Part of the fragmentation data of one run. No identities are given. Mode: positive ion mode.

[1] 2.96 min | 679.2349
149.054/0.03
238.072/0.03
289.179/0.03
337.102/0.53
338.104/0.07
339.112/0.04
361.385/0.02
365.137/1.00
365.196/0.03
366.139/0.17
367.137/0.03
428.888/0.02
449.672/0.03
493.865/0.02
500.018/0.02
503.428/0.03
506.068/0.02
523.498/0.02

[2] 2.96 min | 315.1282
95.045/0.01
105.029/0.11
106.033/0.02
148.892/0.01
149.007/0.01
149.057/1.00
150.060/0.14
177.008/0.02
188.052/0.02
224.900/0.01
234.103/0.01
238.087/0.02
245.074/0.01
246.059/0.01
267.022/0.01
288.075/0.01
289.864/0.02
310.070/0.02

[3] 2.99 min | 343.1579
105.027/0.19
163.037/0.06
163.071/1.00
164.074/0.35
164.978/0.05
174.030/0.05
193.138/0.07
197.127/0.04
217.062/0.05
268.967/0.08
271.029/0.05
271.076/0.05
285.181/0.06
302.203/0.06
313.855/0.07
336.220/0.05
341.118/0.05
341.267/0.04

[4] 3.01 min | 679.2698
213.006/0.02
326.917/0.02
337.104/0.45
338.108/0.11
365.136/1.00
366.140/0.20
367.141/0.04
381.727/0.02
384.456/0.02
422.393/0.02
476.110/0.03
478.960/0.03
519.413/0.02
536.565/0.02
591.681/0.02
616.032/0.03
617.869/0.02
622.025/0.02

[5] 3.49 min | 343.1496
105.028/0.44
131.029/0.07
149.059/0.07
163.072/1.00
164.077/0.21
240.993/0.06
253.105/0.08
257.000/0.06
283.034/0.06
294.046/0.06
317.002/0.04
321.066/0.06
325.012/0.05
341.270/0.18

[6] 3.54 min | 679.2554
133.078/0.02
187.092/0.03
243.102/0.03
337.105/0.59
338.110/0.13
363.168/0.02
365.136/1.00
366.142/0.26
367.141/0.03
395.023/0.03
417.090/0.02
455.034/0.03
459.297/0.03
487.378/0.03
550.368/0.03
596.597/0.02
618.204/0.03
644.039/0.03

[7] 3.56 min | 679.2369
187.025/0.03
289.169/0.03
337.104/0.49
337.151/0.03
338.112/0.07
365.137/1.00
366.137/0.36
367.135/0.03
405.024/0.02
446.984/0.02
528.130/0.03
542.359/0.02
582.172/0.02
595.512/0.03
611.001/0.03
617.020/0.02
676.366/0.03
676.601/0.03

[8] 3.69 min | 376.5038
130.996/0.15
132.984/0.07
133.080/0.07
149.007/0.20
149.057/1.00
167.021/0.23
249.043/0.07
261.110/0.12
273.065/0.08
285.068/0.07
295.059/0.07
302.104/0.09
303.030/0.22
315.966/0.08
323.936/0.10
331.043/0.09
332.868/0.07
353.068/0.10

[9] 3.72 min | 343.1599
105.028/0.19
117.993/0.07
149.054/0.08
163.071/1.00
164.072/0.08
221.073/0.06
223.053/0.09
233.080/0.09
240.227/0.06
255.048/0.09
267.048/0.08
268.957/0.11
271.160/0.07
272.045/0.06
289.097/0.07
296.042/0.14
300.068/0.08
305.086/0.07

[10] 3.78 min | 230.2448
105.031/0.10
130.999/0.06
140.955/0.07
144.955/0.04
156.964/0.07
195.134/0.08
196.989/0.04
205.030/0.08
209.067/0.08
212.240/0.07
214.927/0.05
230.246/1.00

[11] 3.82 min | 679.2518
130.998/0.04
133.086/0.04
176.901/0.03
337.102/0.55
338.108/0.05
365.136/1.00
365.272/0.03
366.143/0.20
367.143/0.06
387.023/0.03
471.572/0.03
473.034/0.04
572.865/0.03
605.998/0.03
611.142/0.03
618.290/0.03
621.120/0.04
663.031/0.03

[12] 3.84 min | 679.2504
211.039/0.03
336.018/0.03
336.978/0.03
337.108/0.49
337.268/0.04
339.107/0.04
365.135/1.00
366.142/0.34
367.159/0.05
369.037/0.03
382.902/0.03
399.112/0.04
410.982/0.05
433.854/0.03
516.939/0.04
534.822/0.04
567.012/0.04
585.785/0.03

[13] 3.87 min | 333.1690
89.054/0.04
95.079/0.05
125.128/0.05
149.056/1.00
150.057/0.12
164.040/0.06
231.087/0.07
248.042/0.06
250.037/0.07
273.014/0.07
285.057/0.04
290.130/0.06
295.012/0.04
311.067/0.06
311.185/0.04
313.207/0.04
317.284/0.04

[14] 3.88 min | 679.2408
211.108/0.04
234.928/0.03
265.180/0.04
321.049/0.03
337.105/0.41
338.105/0.24
347.082/0.04
365.137/1.00
366.135/0.20
367.143/0.04
403.925/0.03
441.026/0.04
447.007/0.03
470.982/0.04
547.525/0.03
547.868/0.04
576.068/0.03
605.089/0.03

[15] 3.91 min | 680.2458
105.036/0.03
232.045/0.02
279.252/0.02
337.105/0.46
338.109/0.10
339.115/0.04
365.137/1.00
366.139/0.23
367.136/0.06
448.957/0.02
542.782/0.03
559.341/0.03
568.907/0.03
587.999/0.03
600.166/0.02
622.032/0.02
634.716/0.02
643.071/0.02

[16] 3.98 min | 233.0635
105.028/1.00
133.013/0.31
197.012/0.75
208.950/0.52
215.143/0.62

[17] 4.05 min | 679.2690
161.100/0.03
209.047/0.02
258.931/0.02
337.106/0.31
338.110/0.09
365.137/1.00
366.140/0.22
366.207/0.02
378.361/0.03
409.916/0.02
426.064/0.02
437.099/0.02
438.006/0.02
492.236/0.02
505.065/0.02
520.966/0.02
619.019/0.02
630.945/0.03

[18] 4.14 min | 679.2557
240.983/0.03
243.095/0.05
264.014/0.02
296.839/0.02
337.104/0.44
338.108/0.17
363.184/0.03
365.135/1.00
366.140/0.35
391.105/0.02
477.020/0.02
488.975/0.02
489.097/0.03
527.491/0.03
553.874/0.04
562.078/0.02
581.015/0.02
627.046/0.02

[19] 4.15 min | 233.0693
105.031/0.82
168.945/0.64
171.087/0.75
197.013/0.79
218.095/1.00
231.115/0.68

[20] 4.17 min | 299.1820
151.065/0.02
170.981/0.04
173.147/0.02
178.993/0.04
184.883/0.03
209.065/0.05
209.087/0.03
248.874/0.03
252.064/0.03
253.173/0.04
255.054/0.03
266.263/0.04
283.029/0.02
284.302/0.04
296.144/0.03
299.181/1.00

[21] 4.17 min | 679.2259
169.019/0.03
337.106/0.38
338.108/0.08
339.138/0.04
355.287/0.02
365.136/1.00
365.189/0.03
366.140/0.25
367.136/0.03
407.068/0.03
441.123/0.02
474.918/0.02
486.241/0.03
500.534/0.02
578.633/0.03
586.051/0.02
607.961/0.02
632.044/0.03

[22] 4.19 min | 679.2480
212.915/0.02
233.079/0.02
260.029/0.02
307.039/0.02
310.989/0.03
334.125/0.04
337.046/0.02
337.104/0.54
338.105/0.19
365.137/1.00
366.082/0.02
366.138/0.22
367.142/0.02
419.066/0.02
471.109/0.03
487.371/0.02
556.621/0.02
578.360/0.03

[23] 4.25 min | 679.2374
299.157/0.03
323.150/0.03
333.071/0.03
337.104/0.54
338.067/0.05
338.103/0.13
345.987/0.05
365.134/1.00
366.136/0.29
366.332/0.02
367.144/0.04
371.071/0.02
466.004/0.03
526.019/0.03
584.947/0.03
595.194/0.02
652.113/0.03
677.067/0.03

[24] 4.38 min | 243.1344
109.062/0.09
126.092/0.09
139.063/0.09
157.965/0.07
164.990/0.07
167.022/0.09
176.126/0.07
222.004/0.08
223.062/0.10
243.133/1.00

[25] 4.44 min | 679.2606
144.075/0.03
163.074/0.03
197.012/0.02
294.944/0.02
297.186/0.02
337.106/0.62
338.114/0.13
365.061/0.03
365.135/1.00
366.138/0.20
367.142/0.03
379.032/0.02
403.074/0.02
553.721/0.02
557.932/0.02
578.575/0.02
622.022/0.02
676.086/0.03

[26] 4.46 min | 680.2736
89.054/0.03
177.115/0.02
199.021/0.02
215.059/0.02
337.104/0.31
338.111/0.07
339.108/0.02
365.135/1.00
366.144/0.24
367.147/0.02
397.028/0.02
411.019/0.02
464.266/0.02
497.800/0.02
554.453/0.02
581.197/0.02
677.227/0.04
678.020/0.02

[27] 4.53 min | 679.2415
151.064/0.03
156.977/0.03
256.981/0.03
296.163/0.03
337.105/0.38
338.111/0.13
339.106/0.03
341.963/0.03
365.137/1.00
366.144/0.13
367.152/0.04
381.011/0.03
427.247/0.02
459.078/0.03
469.037/0.04
621.776/0.03
640.082/0.03
658.317/0.03

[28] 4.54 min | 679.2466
102.062/0.03
146.090/0.03
200.112/0.02
233.071/0.03
271.074/0.02
283.027/0.03
337.104/0.58
338.107/0.14
365.137/1.00
366.136/0.17
367.141/0.03
385.171/0.03
423.104/0.02
497.591/0.02
511.037/0.02
517.013/0.02
613.004/0.02
673.031/0.03

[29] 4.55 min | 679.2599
232.125/0.02
336.875/0.02
337.105/0.72
338.106/0.13
362.285/0.02
365.135/1.00
366.139/0.34
367.132/0.03
435.084/0.02
479.995/0.02
575.051/0.02
622.001/0.02
626.347/0.02
627.031/0.02
644.522/0.02
654.386/0.02
673.591/0.03
674.132/0.02

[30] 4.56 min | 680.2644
133.960/0.02
183.077/0.02
189.042/0.02
250.796/0.03
283.028/0.02
337.105/0.53
338.112/0.08
365.134/1.00
365.188/0.03
366.138/0.25
367.138/0.03
406.019/0.02
465.846/0.02
513.019/0.02
519.036/0.02
539.797/0.02
624.056/0.03
636.499/0.02

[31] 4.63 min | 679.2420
321.158/0.01
337.103/0.43
338.108/0.11
338.142/0.02
365.137/1.00
366.141/0.15
367.115/0.02
367.151/0.02
413.273/0.02
472.006/0.02
503.003/0.02
518.327/0.02
563.026/0.02
647.720/0.02
658.102/0.02
677.057/0.02
677.515/0.02
677.709/0.02

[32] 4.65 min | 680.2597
245.933/0.02
320.189/0.03
337.104/0.60
338.110/0.11
358.306/0.02
365.090/0.04
365.135/1.00
365.186/0.04
366.139/0.23
366.875/0.02
367.136/0.03
383.038/0.02
389.038/0.02
578.038/0.02
586.044/0.02
657.844/0.02
677.364/0.03
678.433/0.02

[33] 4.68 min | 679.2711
109.059/0.02
267.107/0.03
320.048/0.02
337.104/0.48
338.110/0.13
338.715/0.02
339.103/0.03
363.438/0.02
365.065/0.03
365.137/1.00
366.144/0.22
366.192/0.03
368.148/0.02
368.183/0.02
484.081/0.04
500.772/0.03
636.110/0.02
666.631/0.03

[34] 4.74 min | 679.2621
211.063/0.02
221.109/0.02
324.966/0.02
337.105/0.38
338.105/0.08
349.235/0.02
365.096/0.07
365.137/1.00
366.140/0.23
366.996/0.02
367.118/0.02
367.146/0.03
401.286/0.02
409.053/0.02
566.572/0.02
590.269/0.02
638.630/0.02
651.480/0.02

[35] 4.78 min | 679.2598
155.098/0.02
205.860/0.02
216.124/0.02
292.010/0.03
337.105/0.37
338.108/0.09
339.107/0.02
349.232/0.02
365.056/0.02
365.137/1.00
366.138/0.24
387.217/0.02
388.993/0.02
406.161/0.02
452.886/0.02
523.620/0.02
623.538/0.02
676.910/0.02

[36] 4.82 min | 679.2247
265.202/0.03
277.132/0.02
315.229/0.02
333.168/0.02
335.176/0.03
337.106/0.49
338.108/0.13
365.135/1.00
365.715/0.02
366.026/0.03
366.143/0.28
367.137/0.03
367.163/0.03
368.146/0.03
374.045/0.03
532.659/0.03
590.443/0.02
604.890/0.04

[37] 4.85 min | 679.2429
200.997/0.02
255.225/0.02
312.295/0.02
321.228/0.02
337.104/0.47
338.101/0.11
339.106/0.03
365.136/1.00
366.138/0.24
366.929/0.02
367.139/0.03
368.148/0.02
401.011/0.02
407.056/0.02
460.882/0.02
465.838/0.02
467.024/0.02
623.885/0.02

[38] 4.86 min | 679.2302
155.098/0.03
283.258/0.02
337.041/0.02
337.103/0.61
337.158/0.02
338.106/0.08
340.311/0.02
365.135/1.00
366.138/0.20
370.454/0.02
397.078/0.03
399.076/0.02
461.114/0.03
488.548/0.03
585.123/0.02
599.112/0.02
625.461/0.03
645.047/0.02

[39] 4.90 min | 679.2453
191.770/0.04
212.094/0.03
335.175/0.03
337.039/0.03
337.105/0.39
338.105/0.10
340.107/0.02
363.286/0.02
365.061/0.03
365.136/1.00
365.188/0.02
366.138/0.23
366.207/0.03
633.351/0.02
637.277/0.02
662.850/0.02
664.269/0.02
677.363/0.02

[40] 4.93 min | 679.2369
135.001/0.02
155.094/0.02
164.923/0.02
203.099/0.03
337.106/0.67
338.112/0.11
339.102/0.03
364.199/0.02
365.135/1.00
366.142/0.25
367.143/0.03
442.147/0.03
492.007/0.02
516.005/0.02
524.121/0.02
545.047/0.02
657.150/0.02
660.986/0.02

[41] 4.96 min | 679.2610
102.061/0.03
109.096/0.02
203.181/0.02
246.979/0.02
267.054/0.02
337.105/0.49
338.106/0.07
339.109/0.02
353.273/0.02
365.135/1.00
366.138/0.26
367.138/0.04
369.347/0.02
393.116/0.02
561.185/0.02
647.823/0.02
677.095/0.02
677.482/0.05

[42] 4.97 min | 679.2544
89.055/0.01
291.220/0.02
337.104/0.45
338.109/0.09
339.107/0.01
365.134/1.00
366.137/0.28
367.140/0.02
368.154/0.02
369.367/0.02
405.267/0.02
448.076/0.01
491.285/0.01
499.347/0.02
513.419/0.02
565.058/0.02
631.275/0.02
677.456/0.01

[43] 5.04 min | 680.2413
133.080/0.02
176.999/0.02
209.116/0.02
294.033/0.02
294.872/0.02
312.297/0.02
325.938/0.02
337.105/0.66
338.108/0.10
364.099/0.02
365.064/0.03
365.136/1.00
366.139/0.17
367.135/0.04
367.228/0.02
482.937/0.02
516.334/0.02
677.485/0.02

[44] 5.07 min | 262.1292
132.057/1.00
171.111/0.83
195.132/0.57
200.856/0.67
209.942/0.80

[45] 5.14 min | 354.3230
75.019/0.21
76.999/0.26
79.012/0.23
103.054/0.27
123.112/0.32
131.087/0.18
147.077/0.26
175.125/0.18
193.191/0.29
310.294/0.19
313.301/0.30
314.293/0.31
323.336/0.23
331.305/1.00
335.297/0.21
352.238/0.23
352.273/0.20
354.321/0.36

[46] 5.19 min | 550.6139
149.120/0.29
233.102/0.28
280.178/0.36
298.344/0.29
323.076/0.29
337.104/1.00
338.050/0.37
338.103/0.42
340.113/0.35
369.198/0.51
375.816/0.33
400.060/0.26
421.999/0.38
513.258/0.38
531.291/0.29
548.065/0.28
548.193/0.35
548.614/0.42

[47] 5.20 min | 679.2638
117.088/0.02
177.101/0.02
224.160/0.02
247.843/0.02
337.104/0.60
338.065/0.02
338.108/0.10
349.282/0.02
353.270/0.02
363.099/0.01
365.135/1.00
366.081/0.02
366.138/0.20
366.194/0.02
367.140/0.06
470.435/0.02
603.349/0.02
630.684/0.02

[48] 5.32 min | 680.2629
115.067/0.01
166.083/0.01
268.331/0.01
283.261/0.02
325.930/0.01
326.688/0.01
337.104/0.62
338.111/0.06
339.113/0.02
349.077/0.01
365.137/1.00
366.140/0.21
366.288/0.01
367.139/0.01
400.210/0.01
439.122/0.01
575.921/0.01
676.900/0.01

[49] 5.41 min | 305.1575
167.990/0.06
184.887/0.09
209.000/0.06
212.233/0.06
234.883/0.12
305.160/1.00

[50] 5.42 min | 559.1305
190.992/0.02
223.064/0.06
224.059/0.03
225.065/0.03
227.039/0.02
261.139/0.02
297.091/0.02
299.086/0.04
301.061/0.04
355.074/0.03
357.073/0.03
359.072/0.02
369.252/0.02
371.106/0.02
373.096/0.04
374.100/0.05
375.089/0.02
559.131/1.00

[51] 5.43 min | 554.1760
163.101/0.08
223.062/0.94
224.063/0.21
225.046/0.27
281.048/0.11
285.009/0.21
286.017/0.11
297.082/0.17
299.058/0.33
355.072/0.74
356.073/0.37
357.075/0.08
371.102/0.76
372.103/0.39
373.091/0.16
550.635/0.56
551.632/1.00
552.638/0.24

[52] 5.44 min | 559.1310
117.082/0.03
225.050/0.03
225.072/0.02
227.031/0.03
253.033/0.02
297.077/0.02
311.680/0.03
337.108/0.02
356.074/0.02
357.062/0.08
358.074/0.04
371.099/0.08
373.093/0.12
374.978/0.03
375.107/0.03
511.002/0.02
556.266/0.03
559.131/1.00

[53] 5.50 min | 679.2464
157.121/0.01
203.109/0.01
337.104/0.43
338.111/0.09
363.292/0.01
365.137/1.00
366.140/0.19
367.144/0.06
368.421/0.01
418.757/0.01
522.308/0.01
554.381/0.01
556.435/0.01
677.570/0.01
677.618/0.01

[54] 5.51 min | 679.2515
166.119/0.01
225.223/0.02
243.091/0.01
251.090/0.01
322.365/0.01
336.260/0.01
337.103/0.58
338.106/0.09
339.117/0.01
364.207/0.01
365.137/1.00
366.139/0.22
367.143/0.04
368.139/0.01
503.321/0.01
676.633/0.02
677.440/0.01
677.664/0.01

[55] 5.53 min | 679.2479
186.073/0.01
204.146/0.01
311.203/0.01
331.213/0.01
337.104/0.43
338.108/0.13
339.109/0.02
364.776/0.02
365.137/1.00
366.066/0.01
366.139/0.29
367.148/0.02
368.141/0.01
417.051/0.01
511.781/0.02
580.306/0.01
590.908/0.01
676.786/0.01

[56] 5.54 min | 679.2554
190.912/0.01
337.102/0.46
338.109/0.05
361.279/0.01
365.135/1.00
366.139/0.19
367.141/0.03
368.134/0.02

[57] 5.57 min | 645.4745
87.037/0.11
108.080/0.08
117.086/0.20
137.105/0.20
157.117/0.17
175.131/0.13
195.145/0.15
210.116/0.10
233.171/0.14
291.220/0.12
337.104/1.00
359.155/0.10
367.272/0.15
369.796/0.08
395.390/0.08
459.780/0.10
595.918/0.10
643.589/0.39

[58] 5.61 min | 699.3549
133.081/0.10
319.194/0.08
331.212/0.08
337.104/1.00
338.115/0.25
354.236/0.08
355.060/0.11
427.242/0.07
444.209/0.08
487.322/0.10
578.972/0.08
680.698/0.08
683.755/0.09
696.508/0.09
697.116/0.08
697.455/0.11
697.548/0.12
697.767/0.12

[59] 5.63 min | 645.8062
99.062/0.06
108.081/0.07
117.087/0.13
118.092/0.06
137.106/0.11
158.126/0.05
175.132/0.04
215.809/0.04
233.164/0.07
291.214/0.10
337.105/1.00
428.238/0.04
461.899/0.04
487.323/0.04
643.588/0.11
643.762/0.04
644.000/0.05
644.038/0.06

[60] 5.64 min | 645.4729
101.091/0.09
115.071/0.19
117.089/0.48
118.098/0.10
137.104/0.14
166.127/0.20
175.129/0.51
195.143/0.09
209.024/0.10
224.167/0.09
235.160/0.10
330.181/0.12
337.104/1.00
344.936/0.12
391.307/0.29
533.258/0.08
599.442/0.12
643.589/0.55

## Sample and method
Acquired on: maXis
Study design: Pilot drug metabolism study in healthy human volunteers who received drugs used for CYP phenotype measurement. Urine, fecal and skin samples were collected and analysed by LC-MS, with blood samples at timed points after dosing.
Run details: run type: blank
Study: DrugMetabolism
Tags: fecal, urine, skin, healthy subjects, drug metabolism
